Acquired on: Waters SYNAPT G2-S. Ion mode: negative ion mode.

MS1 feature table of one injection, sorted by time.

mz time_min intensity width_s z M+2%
215.044 15.76 2.6e2 29 - -
569.269 15.76 2.2e2 21 - -
295.182 15.86 3.5e2 46 - -
425.243 15.86 3.2e2 52 - -
132.878 15.86 3.2e2 113 - -
429.271 15.86 2.4e2 20 - -
421.214 15.91 3.4e2 38 - -
187.142 15.91 3.3e2 26 - -
529.399 15.91 3.0e2 128 - -
258.052 15.91 2.7e2 32 - -
200.946 15.91 2.6e2 20 - -
517.366 15.91 2.6e2 38 - -
443.286 15.99 3.1e2 61 - -
215.171 16.04 3.4e2 52 - -
257.045 16.04 3.1e2 37 - -
157.909 16.09 3.6e2 218 - -
613.358 16.09 3.3e2 136 - -
319.226 16.09 3.1e2 55 - -
397.147 16.09 3.1e2 75 - -
395.237 16.14 3.1e2 29 - -
214.023 16.14 2.8e2 29 - -
754.606 16.14 2.5e2 50 - -
863.668 16.19 3.2e2 20 - -
337.161 16.19 2.9e2 29 - -
299.185 16.19 2.6e2 32 - -
251.131 16.24 3.6e2 227 - -
612.356 16.24 3.5e2 183 - -
225.154 16.24 3.5e2 20 - -
344.956 16.24 3.4e2 47 - -
413.222 16.24 3.3e2 81 - -
756.617 16.24 3.0e2 17 - -
237.153 16.24 2.5e2 26 - -
297.167 16.29 3.7e2 239 - -
876.733 16.29 3.7e2 17 - -
243.182 16.29 3.7e2 253 - -
641.337 16.29 2.8e2 26 - -
203.947 16.29 2.8e2 18 - -
571.308 16.29 2.4e2 38 - -
315.190 16.34 3.6e2 26 - -
282.251 16.34 3.6e2 108 - -
